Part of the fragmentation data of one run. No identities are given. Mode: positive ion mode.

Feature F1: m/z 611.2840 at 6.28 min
311.139;100%
611.286;84%
313.152;25%
312.142;23%
311.182;21%
594.250;19%
337.232;15%
286.128;14%
329.203;13%
538.249;13%
251.120;12%
317.209;11%
261.715;11%
279.113;11%
537.245;10%
553.890;10%
226.119;10%
534.228;10%
273.104;10%
395.155;9%
396.128;9%
423.667;9%
285.120;9%
361.651;9%
318.202;9%
325.271;9%
159.107;9%
274.153;9%
263.097;9%
270.074;9%
525.288;9%
138.830;9%
506.029;9%
237.277;8%
248.929;8%
269.131;8%

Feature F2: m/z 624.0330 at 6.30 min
622.029;100%
540.005;13%
477.988;6%
558.015;4%
475.992;3%
393.970;3%
455.986;3%
413.976;2%
624.032;2%

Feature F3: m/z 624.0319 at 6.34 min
622.029;100%
540.005;12%
477.988;6%
558.015;4%
393.971;3%
455.986;3%
475.990;3%
624.032;2%

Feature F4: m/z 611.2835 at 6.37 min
311.135;100%
611.284;88%
609.268;44%
313.150;36%
312.138;34%
317.200;27%
329.198;25%
537.242;21%
434.185;20%
445.188;20%
590.116;20%
70.886;18%
148.068;18%
207.064;18%
293.180;18%
381.151;17%
225.098;17%
330.266;17%
199.122;16%
309.148;16%
393.138;16%
414.713;16%
321.165;16%
368.227;16%
451.239;16%
524.227;16%
196.098;16%
241.135;16%
478.324;16%
536.776;16%
237.071;15%
237.101;15%
357.140;15%
452.224;15%
314.066;15%
337.107;15%

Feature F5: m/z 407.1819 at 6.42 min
407.183;100%
147.998;23%
175.016;22%
309.147;20%
250.090;19%
337.207;14%
149.032;14%
233.170;13%
215.994;13%
251.094;13%
209.112;13%
110.075;12%
329.230;12%
349.111;12%
134.968;12%
405.163;12%
325.158;12%
326.013;12%
97.969;12%
238.147;12%
268.997;11%
311.186;11%
273.107;11%
389.364;11%
215.069;11%
307.126;11%
361.333;11%
245.027;10%
301.164;10%
91.050;10%
138.098;10%
327.113;10%
114.981;10%
281.185;10%
309.178;10%
243.059;10%

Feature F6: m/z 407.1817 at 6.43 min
407.183;100%
250.092;19%
309.148;15%
327.159;11%
360.250;10%
320.129;10%
257.191;9%
251.093;9%
327.231;9%
133.059;8%
124.010;8%
198.998;8%
159.130;8%
174.139;8%
294.035;8%
296.239;8%
141.000;8%
301.150;8%
208.070;7%
213.045;7%
216.140;7%
341.254;7%
257.099;7%
236.876;7%
147.082;7%
191.989;7%
294.205;7%
379.093;7%
149.134;7%
151.004;7%
223.125;7%
325.178;7%
359.248;7%
123.114;7%
145.094;7%
199.071;7%

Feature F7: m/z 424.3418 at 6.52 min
424.340;100%
144.103;27%
353.207;18%
367.131;18%
385.147;17%
91.064;14%
135.115;13%
271.052;12%
329.078;11%
339.249;11%
322.302;11%
357.136;11%
317.092;11%
328.170;10%
107.084;10%
167.037;10%
135.045;10%
197.985;10%
280.070;10%
379.119;10%
405.152;10%
95.088;10%
97.099;10%
239.160;10%
267.075;10%
322.142;10%
381.066;9%
123.114;9%
338.371;9%
289.032;9%
363.115;9%
146.989;9%
311.068;9%
337.030;9%
245.022;9%
305.293;9%

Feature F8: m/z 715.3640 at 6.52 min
403.156;100%
385.146;41%
387.146;28%
404.156;27%
331.224;22%
295.229;18%
386.145;16%
304.266;16%
385.207;16%
403.214;15%
367.139;15%
401.155;14%
622.024;13%
405.160;12%
421.171;12%
353.113;11%
313.212;10%
346.115;10%
429.208;10%
373.187;9%
328.286;9%
445.155;9%
383.218;9%
135.121;8%
415.188;8%
369.067;8%
385.455;8%
269.102;8%
401.722;7%
412.300;7%
371.190;7%
378.677;7%
387.107;7%
315.201;7%
307.102;7%
309.059;7%

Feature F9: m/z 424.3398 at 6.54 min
424.340;100%
157.048;22%
385.194;20%
343.174;17%
341.239;16%
162.047;15%
171.001;15%
185.011;15%
231.137;15%
147.117;14%
245.231;14%
333.031;14%
349.228;14%
385.151;13%
109.018;13%
317.073;13%
145.106;13%
226.026;13%
318.087;13%
154.948;12%
217.120;12%
219.214;12%
253.141;12%
264.252;12%
304.842;12%
345.187;12%
335.240;12%
407.158;12%
193.162;11%
286.059;11%
180.105;11%
313.175;11%
109.101;11%
193.120;11%
231.165;11%
244.144;11%

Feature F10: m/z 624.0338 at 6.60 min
622.029;100%
540.005;10%
477.988;5%
558.016;3%
475.992;3%
624.032;3%
393.969;3%
413.975;2%

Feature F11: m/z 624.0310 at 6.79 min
622.029;100%
540.004;12%
477.988;5%
558.016;4%
455.986;3%
475.993;3%
393.970;3%
413.977;2%

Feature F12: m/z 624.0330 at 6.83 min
622.029;100%
540.005;13%
477.988;5%
558.015;4%
475.993;4%
393.970;3%
413.976;3%
624.031;3%
455.986;3%
415.971;2%

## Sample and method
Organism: Homo sapiens
MS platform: maXis
Preparation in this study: C18 reversed-phase LC-MS/MS, positive polarity, maXis instrument.
Clinical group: inflammatory bowel disease
Method: C18 LC-MS/MS, positive mode, maXis
Material: stool
Title: IBD Biobank Stool Samples - C18-LC-MS/MS Positive Polarity
Tags: Human, IBD, Stool
